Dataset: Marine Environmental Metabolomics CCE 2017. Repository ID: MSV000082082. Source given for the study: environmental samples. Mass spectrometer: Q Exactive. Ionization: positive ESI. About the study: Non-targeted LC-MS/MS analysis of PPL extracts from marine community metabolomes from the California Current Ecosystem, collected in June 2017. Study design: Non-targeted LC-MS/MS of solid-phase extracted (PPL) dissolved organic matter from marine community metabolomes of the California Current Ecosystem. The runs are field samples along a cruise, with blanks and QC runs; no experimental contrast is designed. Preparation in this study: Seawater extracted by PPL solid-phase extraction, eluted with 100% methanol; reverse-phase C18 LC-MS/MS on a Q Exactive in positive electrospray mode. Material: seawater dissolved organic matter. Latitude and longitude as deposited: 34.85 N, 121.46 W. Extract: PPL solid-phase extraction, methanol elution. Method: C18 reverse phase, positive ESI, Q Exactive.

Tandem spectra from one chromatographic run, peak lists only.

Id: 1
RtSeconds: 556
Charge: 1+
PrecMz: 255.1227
MZ: [81.0701, 93.0699, 95.0856, 107.0857, 109.1013, 116.0022, 121.1011, 135.0804, 135.1171, 137.0964, 139.0759, 145.1015, 147.1168, 149.1320, 157.1013, 161.1329, 171.1163, 173.1002, 181.1223, 191.1067, 191.1792, 195.1181, 195.1381, 209.1168, 211.1487, 219.1745, 237.1106, 237.1851]
i: [13, 15, 31, 34, 46, 11, 45, 13, 33, 12, 11, 13, 15, 12, 11, 14, 15, 16, 11, 18, 36, 14, 100, 96, 12, 16, 16, 41]

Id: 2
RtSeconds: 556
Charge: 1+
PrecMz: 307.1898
MZ: [83.0856, 95.0854, 107.0854, 119.0854, 121.1013, 123.0806, 123.1170, 133.1012, 145.1012, 149.0961, 159.1171, 167.0702, 175.1116, 177.1272, 179.0699, 187.1121, 191.1067, 201.1634, 215.1069, 231.1384, 243.1740, 247.1685, 249.1483, 261.1846, 271.1689, 289.1440, 289.1794, 307.1894]
i: [6, 4, 4, 5, 6, 6, 9, 5, 5, 4, 5, 7, 5, 4, 6, 6, 6, 5, 4, 12, 9, 4, 7, 13, 11, 5, 24, 100]

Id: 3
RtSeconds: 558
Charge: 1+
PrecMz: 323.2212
MZ: [79.0546, 81.0701, 85.0650, 91.0543, 93.0700, 95.0856, 99.0805, 105.0700, 107.0855, 117.0700, 119.0857, 121.1013, 131.0858, 133.1013, 135.1169, 143.0852, 145.1013, 147.1170, 149.0963, 157.1014, 159.1169, 171.1170, 185.1325, 189.1638, 203.1796, 213.1641, 231.1746, 323.2222]
i: [13, 22, 10, 32, 25, 18, 12, 31, 24, 12, 39, 49, 34, 100, 37, 13, 28, 72, 13, 20, 10, 32, 13, 15, 22, 97, 95, 68]

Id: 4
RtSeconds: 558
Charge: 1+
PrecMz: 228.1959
MZ: [79.0544, 81.0701, 83.0857, 85.0649, 91.0542, 93.0700, 95.0856, 97.0649, 97.1012, 105.0700, 107.0856, 109.1013, 111.0805, 111.1169, 119.0856, 121.1012, 123.0805, 123.1168, 133.1013, 135.1169, 137.0962, 147.1169, 149.1326, 151.1483, 175.1483, 193.1588, 211.1694, 228.1961]
i: [5, 39, 37, 6, 5, 11, 100, 8, 29, 6, 7, 66, 11, 4, 18, 6, 6, 8, 22, 6, 9, 12, 7, 12, 73, 32, 11, 14]

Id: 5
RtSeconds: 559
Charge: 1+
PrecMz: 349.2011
MZ: [93.0700, 95.0856, 105.0698, 107.0857, 119.0858, 133.1013, 157.1011, 159.1170, 161.0961, 171.1169, 173.0965, 173.1325, 183.1172, 215.1438, 229.1226, 229.1586, 243.1388, 257.1534, 263.1641, 267.1732, 271.1690, 285.1849, 303.1953, 313.1794, 317.1417, 331.1547, 331.1903, 349.2029]
i: [17, 31, 15, 38, 37, 36, 17, 35, 30, 33, 17, 27, 17, 17, 41, 16, 16, 28, 17, 16, 34, 69, 55, 46, 21, 18, 92, 100]

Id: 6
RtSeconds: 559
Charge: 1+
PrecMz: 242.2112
MZ: [81.0701, 83.0856, 93.0700, 95.0856, 97.0648, 106.1029, 109.1012, 119.0855, 133.1016, 169.9557, 192.0964, 201.2405, 210.1853, 216.2461, 225.1857, 242.2119]
i: [17, 9, 9, 21, 4, 4, 22, 4, 4, 4, 4, 10, 20, 4, 9, 100]

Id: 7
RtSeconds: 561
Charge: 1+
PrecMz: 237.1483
MZ: [83.0857, 85.0286, 95.0856, 109.0650, 113.0234, 125.1327, 131.0341, 137.0598, 155.0706, 237.1485]
i: [8, 11, 5, 5, 100, 16, 6, 9, 7, 24]

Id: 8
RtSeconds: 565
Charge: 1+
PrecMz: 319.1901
MZ: [81.0701, 95.0855, 105.0701, 107.0856, 109.1013, 119.0857, 121.1014, 133.1011, 143.0851, 145.1012, 157.1013, 171.1175, 185.1329, 195.1168, 197.1327, 199.1123, 223.1488, 237.1638, 241.1590, 255.1743, 259.1306, 259.1693, 273.1848, 283.1693, 301.1424, 301.1794, 301.2162, 319.1900]
i: [14, 12, 13, 15, 21, 17, 13, 16, 13, 13, 16, 22, 13, 14, 19, 12, 15, 12, 12, 19, 14, 18, 52, 18, 14, 44, 16, 100]

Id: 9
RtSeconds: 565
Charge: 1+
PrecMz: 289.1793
MZ: [95.0856, 105.0699, 107.0858, 109.0651, 119.0857, 121.1014, 133.1014, 145.1015, 157.1010, 159.1170, 161.0965, 169.1010, 171.1168, 173.0965, 183.1172, 187.1119, 189.1272, 215.1073, 215.1431, 225.1641, 229.1227, 229.1591, 243.1749, 247.1688, 253.1581, 271.1339, 271.1691, 289.1792]
i: [16, 16, 9, 14, 21, 9, 21, 15, 14, 29, 18, 17, 39, 16, 25, 18, 20, 17, 13, 18, 17, 48, 28, 14, 16, 14, 56, 100]

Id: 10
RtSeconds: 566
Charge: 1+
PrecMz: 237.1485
MZ: [85.0649, 93.0699, 99.0442, 105.0701, 107.0853, 113.0236, 119.0856, 121.1013, 131.0856, 133.1013, 135.0803, 135.1167, 145.1012, 147.1166, 149.0962, 149.1326, 159.1174, 161.0959, 163.0756, 173.1326, 175.1485, 177.0907, 177.1275, 191.1432, 201.1270, 205.1223, 219.1382, 237.1484]
i: [11, 8, 13, 12, 10, 12, 13, 37, 11, 34, 7, 7, 7, 8, 7, 17, 13, 8, 7, 89, 12, 8, 46, 39, 16, 8, 57, 100]

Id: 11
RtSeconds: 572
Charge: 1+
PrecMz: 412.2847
MZ: [81.0700, 93.0701, 95.0494, 95.0857, 96.0809, 105.0699, 107.0857, 108.0811, 112.0758, 119.0857, 121.1015, 124.0758, 136.0759, 145.1013, 147.1169, 152.0713, 157.1012, 159.1168, 171.1169, 185.1325, 188.1067, 204.1022, 269.1896, 283.2045, 371.1839, 377.2723, 394.2742, 412.2858]
i: [16, 33, 16, 28, 50, 18, 24, 18, 100, 40, 21, 22, 25, 24, 23, 18, 18, 25, 17, 17, 25, 30, 25, 18, 22, 20, 56, 21]

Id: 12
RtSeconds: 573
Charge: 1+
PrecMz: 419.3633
MZ: [81.0702, 91.0545, 95.0856, 105.0700, 109.1014, 117.0700, 120.0810, 122.0968, 131.0856, 143.0857, 145.1013, 157.1012, 159.1171, 160.9736, 171.1172, 173.1329, 187.1483, 355.3000, 367.3004, 384.3266, 401.3529, 419.3643]
i: [5, 4, 6, 71, 5, 26, 5, 6, 34, 6, 13, 5, 5, 4, 4, 5, 5, 13, 5, 100, 29, 5]

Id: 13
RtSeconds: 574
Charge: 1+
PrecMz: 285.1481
MZ: [229.0862, 267.1386, 285.1478]
i: [100, 5, 20]

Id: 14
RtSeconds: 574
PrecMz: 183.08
MZ: [90.9478, 95.0492, 105.0336, 113.9638, 131.9743, 141.9588, 159.9693, 183.0806]
i: [6, 5, 100, 49, 33, 8, 12, 22]

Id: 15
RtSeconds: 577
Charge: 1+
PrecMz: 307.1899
MZ: [95.0857, 107.0856, 109.1013, 119.0855, 121.1014, 123.0806, 131.0858, 133.1017, 135.0804, 135.1171, 145.1008, 159.1172, 161.1327, 167.0705, 173.0960, 173.1329, 187.1484, 189.1279, 201.1278, 203.1439, 243.1744, 247.1685, 261.1864, 271.1321, 271.1692, 289.1467, 289.1799, 307.1893]
i: [11, 25, 18, 18, 28, 9, 10, 17, 17, 10, 18, 18, 9, 70, 9, 17, 17, 18, 10, 9, 36, 14, 32, 10, 23, 10, 93, 100]

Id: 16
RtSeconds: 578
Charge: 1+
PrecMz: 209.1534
MZ: [81.0701, 83.0857, 84.9600, 93.0701, 95.0855, 97.0648, 99.0440, 102.9703, 107.0855, 109.1012, 111.0804, 117.9597, 121.1013, 123.1174, 125.0963, 135.0803, 135.1169, 135.9702, 149.1324, 150.0662, 153.0912, 153.1276, 163.1124, 163.1486, 167.1436, 191.1432, 191.1785, 209.1538]
i: [2, 3, 4, 2, 7, 4, 2, 2, 6, 5, 2, 4, 3, 1, 6, 2, 7, 2, 2, 2, 8, 10, 1, 1, 2, 1, 1, 100]

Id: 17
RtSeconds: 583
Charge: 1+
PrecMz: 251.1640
MZ: [107.0855, 135.0804, 139.0391, 159.1170, 195.1017, 233.1534, 236.1207, 251.1643]
i: [3, 3, 13, 4, 76, 6, 4, 100]

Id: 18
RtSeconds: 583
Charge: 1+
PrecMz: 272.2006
MZ: [174.1279, 199.1356, 214.1591, 215.1671, 272.2007]
i: [20, 13, 29, 6, 100]

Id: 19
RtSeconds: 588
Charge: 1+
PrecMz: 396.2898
MZ: [81.0699, 91.0544, 93.0699, 94.0652, 95.0493, 95.0856, 96.0809, 105.0703, 107.0857, 108.0808, 109.1012, 119.0856, 121.0648, 121.1014, 133.1010, 136.0759, 143.0857, 145.1012, 147.1175, 157.1014, 159.1168, 188.1074, 209.1334, 227.1787, 269.1898, 355.1882, 378.2793, 396.2900]
i: [15, 6, 36, 30, 15, 11, 100, 11, 13, 18, 11, 15, 29, 37, 19, 68, 6, 10, 9, 13, 9, 24, 6, 11, 17, 32, 55, 16]

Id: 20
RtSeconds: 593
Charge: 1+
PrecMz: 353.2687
MZ: [83.0856, 95.0855, 105.0699, 107.0858, 109.1011, 119.0853, 121.1010, 123.1168, 133.1013, 135.1169, 145.1012, 147.1164, 159.1172, 171.1172, 173.1328, 175.1484, 183.1170, 187.1120, 187.1484, 191.1428, 197.1324, 199.1479, 201.1636, 251.1257, 287.2372, 299.2367, 317.1742, 317.2477]
i: [22, 90, 21, 57, 48, 56, 63, 23, 61, 26, 66, 22, 50, 24, 54, 61, 21, 20, 47, 74, 25, 22, 23, 21, 100, 66, 24, 54]

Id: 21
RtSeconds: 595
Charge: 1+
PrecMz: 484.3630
MZ: [81.0704, 95.0860, 97.1018, 107.0854, 109.1013, 124.1127, 125.0960, 127.1123, 128.1434, 135.0804, 135.1174, 142.1236, 153.0918, 153.1284, 154.1228, 169.1223, 170.1177, 172.1335, 188.1279, 279.2316, 280.2281, 296.2574, 297.2420, 324.2165, 466.3519, 484.3650]
i: [6, 6, 5, 9, 10, 4, 10, 5, 24, 9, 6, 6, 6, 5, 32, 14, 100, 35, 10, 32, 6, 7, 9, 7, 16, 8]

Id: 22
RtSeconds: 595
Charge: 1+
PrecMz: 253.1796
MZ: [97.0285, 123.0442, 141.0548, 179.1069, 197.1174, 253.1799]
i: [8, 7, 45, 18, 100, 16]

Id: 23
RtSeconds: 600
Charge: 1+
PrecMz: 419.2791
MZ: [83.0130, 97.1013, 109.1014, 113.0597, 125.0964, 137.0962, 141.0546, 151.1120, 153.1277, 180.1148, 181.1225, 191.1071, 209.1174, 211.1700, 221.1538, 321.1695, 419.2802]
i: [3, 5, 2, 2, 4, 4, 2, 2, 3, 3, 32, 2, 45, 2, 3, 7, 100]

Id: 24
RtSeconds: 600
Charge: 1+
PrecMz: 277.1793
MZ: [147.0442, 165.0549, 203.1068, 221.1176, 259.1693]
i: [77, 100, 20, 48, 6]

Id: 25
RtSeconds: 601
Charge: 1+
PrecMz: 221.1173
MZ: [119.0856, 121.1016, 133.1008, 147.0441, 147.1172, 161.0965, 161.1327, 165.0549, 175.1117, 175.1483, 203.1068, 203.1433, 221.1157]
i: [5, 4, 8, 100, 5, 12, 6, 55, 6, 12, 20, 12, 12]

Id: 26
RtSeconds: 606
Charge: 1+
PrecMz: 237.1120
MZ: [81.0701, 83.0495, 93.0700, 95.0854, 107.0855, 109.1013, 111.0442, 121.1012, 123.1169, 125.0596, 135.0809, 135.1167, 145.1015, 153.0553, 159.1164, 163.1119, 172.9777, 177.0911, 181.0496, 181.1220, 191.1068, 191.1436, 209.1173, 219.2115, 237.1115]
i: [11, 4, 5, 11, 12, 10, 19, 14, 5, 5, 4, 6, 5, 18, 6, 6, 13, 5, 12, 12, 23, 5, 100, 6, 16]

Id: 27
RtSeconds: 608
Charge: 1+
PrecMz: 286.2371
MZ: [128.1071, 156.1021, 174.1127, 286.2397]
i: [44, 100, 16, 6]

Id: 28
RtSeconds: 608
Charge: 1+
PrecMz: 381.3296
MZ: [109.1013, 113.0164, 119.0853, 121.1015, 129.0479, 131.0271, 145.0428, 145.1010, 161.0962, 340.1988, 347.2869, 363.3198, 365.2986, 381.3298]
i: [1, 1, 1, 1, 17, 2, 17, 1, 1, 1, 3, 9, 5, 100]

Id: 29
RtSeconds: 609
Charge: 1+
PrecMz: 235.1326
MZ: [91.0542, 95.0857, 105.0701, 119.0860, 121.1012, 133.0651, 133.1014, 147.0807, 151.0757, 161.1328, 175.0758, 175.1120, 175.1489, 179.0709, 179.1074, 189.1277, 189.1639, 217.1227, 217.1590, 235.1331]
i: [4, 7, 5, 10, 7, 5, 6, 6, 4, 6, 14, 8, 9, 8, 5, 5, 6, 100, 5, 50]

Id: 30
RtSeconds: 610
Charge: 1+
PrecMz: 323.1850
MZ: [95.0856, 139.0757, 207.1019, 263.1639, 291.1591, 323.1869]
i: [7, 9, 10, 81, 100, 17]

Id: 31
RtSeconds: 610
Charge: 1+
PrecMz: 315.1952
MZ: [81.0701, 93.0699, 95.0856, 107.0858, 109.0646, 109.1013, 119.0857, 145.1016, 149.0963, 157.1020, 171.1170, 173.1325, 183.1169, 187.1119, 197.1321, 199.1126, 213.1275, 227.1425, 229.1947, 237.1642, 251.1805, 255.1380, 255.1743, 269.1900, 283.1678, 297.1509, 297.1846, 315.1948]
i: [6, 6, 16, 12, 5, 6, 15, 5, 5, 5, 7, 5, 5, 20, 6, 6, 6, 6, 16, 12, 5, 6, 12, 15, 5, 6, 30, 100]

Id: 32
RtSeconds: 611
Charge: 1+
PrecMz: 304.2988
MZ: [91.0543, 212.2374, 304.2995]
i: [44, 25, 100]

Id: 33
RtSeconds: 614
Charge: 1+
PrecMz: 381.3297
MZ: [95.0161, 113.0168, 129.0479, 131.0272, 145.0430, 145.1013, 147.0222, 147.1172, 345.2735, 347.2874, 363.3195, 365.2980, 381.3300]
i: [1, 1, 14, 4, 16, 1, 2, 1, 1, 2, 7, 2, 100]

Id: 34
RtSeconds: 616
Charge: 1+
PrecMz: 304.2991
MZ: [80.0496, 91.0542, 212.2374, 304.2994]
i: [1, 35, 21, 100]

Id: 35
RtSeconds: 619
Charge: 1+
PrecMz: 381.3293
MZ: [95.0161, 113.0167, 129.0479, 131.0271, 145.0429, 145.1006, 147.0223, 173.0965, 347.2871, 363.2768, 363.3198, 365.2973, 381.3300]
i: [1, 1, 13, 3, 15, 1, 2, 1, 2, 1, 7, 4, 100]

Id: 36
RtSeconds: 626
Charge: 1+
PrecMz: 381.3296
MZ: [95.0159, 113.0166, 129.0480, 131.0277, 145.0429, 147.0221, 347.2886, 363.3195, 365.2984, 381.3300]
i: [1, 2, 16, 3, 18, 1, 3, 6, 3, 100]

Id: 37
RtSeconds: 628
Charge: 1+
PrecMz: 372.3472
MZ: [81.0701, 83.0857, 85.1013, 93.0698, 95.0856, 97.1013, 107.0855, 109.1013, 111.1167, 121.1011, 123.1169, 125.0964, 125.1327, 133.1010, 135.1164, 137.1324, 147.1173, 151.1486, 161.1323, 175.1482, 189.1639, 283.2620, 301.2888, 319.2993, 336.3250, 337.3096, 354.3373, 355.3214]
i: [52, 78, 16, 16, 62, 100, 16, 33, 57, 21, 27, 8, 21, 15, 14, 14, 15, 8, 13, 14, 12, 14, 18, 59, 12, 17, 29, 35]

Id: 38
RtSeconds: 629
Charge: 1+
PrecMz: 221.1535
MZ: [80.9479, 81.0701, 95.0855, 107.0855, 109.1013, 119.0856, 123.0804, 133.1014, 135.0807, 137.0961, 147.0809, 147.1173, 153.0912, 161.0960, 161.1328, 163.1118, 165.0912, 175.1127, 179.1432, 185.1325, 193.1589, 203.1433, 221.1539]
i: [1, 1, 3, 8, 4, 5, 4, 3, 4, 3, 5, 1, 20, 3, 1, 4, 29, 1, 6, 3, 28, 12, 100]

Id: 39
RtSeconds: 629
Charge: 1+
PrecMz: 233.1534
MZ: [109.0285, 111.0442, 123.1167, 151.1123, 215.1432, 233.1539]
i: [82, 5, 6, 4, 5, 100]

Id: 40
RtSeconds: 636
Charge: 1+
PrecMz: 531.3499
MZ: [133.1011, 387.1798, 441.2258, 457.2539, 459.2344, 463.2462, 469.2955, 481.2536, 495.2713, 499.2635, 513.2814, 531.3533]
i: [1, 2, 1, 2, 7, 1, 2, 2, 2, 1, 30, 100]

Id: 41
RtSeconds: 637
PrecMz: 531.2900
MZ: [131.0100, 199.0122, 236.2592, 457.2543, 459.2342, 513.2835, 531.2899]
i: [2, 2, 2, 3, 4, 20, 100]

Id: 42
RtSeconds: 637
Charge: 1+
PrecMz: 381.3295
MZ: [81.0698, 95.0159, 113.0165, 129.0480, 131.0273, 145.0429, 147.0221, 255.1503, 297.1957, 310.1069, 339.2439, 347.2886, 363.3198, 365.2993, 381.3300]
i: [1, 1, 1, 16, 2, 16, 1, 1, 2, 2, 1, 3, 8, 3, 100]

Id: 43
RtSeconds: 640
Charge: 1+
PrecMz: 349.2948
MZ: [85.1016, 89.0598, 107.0702, 133.0859, 195.1230, 303.2293]
i: [13, 100, 10, 32, 28, 10]

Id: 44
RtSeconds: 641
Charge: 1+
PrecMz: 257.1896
MZ: [95.0856, 105.0700, 107.0856, 119.0856, 121.1013, 123.0805, 125.0963, 131.0856, 133.1013, 135.1169, 137.0962, 145.1013, 147.1169, 157.1013, 159.1170, 161.1326, 162.1404, 171.1169, 173.0972, 173.1326, 187.1121, 187.1482, 199.1481, 201.1275, 215.1797, 229.1952, 239.1796, 257.1901]
i: [17, 16, 13, 11, 8, 24, 8, 49, 33, 46, 6, 32, 6, 9, 16, 32, 10, 17, 7, 100, 6, 12, 7, 16, 27, 8, 6, 53]

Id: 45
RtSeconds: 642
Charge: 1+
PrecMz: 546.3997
MZ: [85.1012, 87.0444, 89.0598, 93.0701, 121.0649, 133.0861, 135.0813, 147.0810, 163.1117, 165.0915, 177.1131, 177.1264, 209.1173, 247.2048, 291.2314, 335.2579, 403.2325, 529.3735]
i: [23, 11, 100, 6, 42, 79, 4, 16, 5, 23, 21, 5, 7, 30, 44, 5, 23, 28]

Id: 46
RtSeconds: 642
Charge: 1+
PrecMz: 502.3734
MZ: [85.1014, 87.0441, 89.0598, 107.0709, 121.0649, 133.0861, 135.0803, 147.0809, 149.0959, 165.0912, 177.1121, 209.1174, 247.2045, 291.2318, 359.2071, 485.3474]
i: [26, 5, 100, 4, 49, 74, 4, 17, 11, 44, 22, 5, 22, 43, 49, 32]

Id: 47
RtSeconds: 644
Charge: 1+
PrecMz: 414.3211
MZ: [85.1013, 89.0598, 93.0700, 121.0649, 133.0861, 165.0911, 177.1116, 209.1177, 271.1539, 291.2304, 397.2951]
i: [22, 53, 8, 73, 22, 41, 5, 12, 100, 8, 9]

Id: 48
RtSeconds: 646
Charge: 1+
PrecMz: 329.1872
MZ: [85.1012, 187.1119, 203.0469, 226.8935, 264.8721, 282.8834]
i: [8, 24, 100, 7, 5, 7]

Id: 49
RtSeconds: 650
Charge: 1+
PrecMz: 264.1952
MZ: [83.9930, 137.0475, 152.0707, 223.2060, 264.1961]
i: [4, 15, 76, 18, 100]

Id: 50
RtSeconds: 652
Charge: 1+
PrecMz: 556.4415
MZ: [85.1015, 87.0441, 89.0599, 117.0910, 133.0860, 177.1123, 257.2475, 371.2284, 539.4167]
i: [17, 4, 100, 9, 62, 22, 5, 5, 15]

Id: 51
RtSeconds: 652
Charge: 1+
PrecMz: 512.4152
MZ: [85.1013, 89.0598, 107.0703, 117.0910, 133.0860, 177.1124, 257.2478, 301.2741, 327.2017, 495.3893]
i: [15, 100, 4, 4, 57, 19, 8, 6, 13, 18]
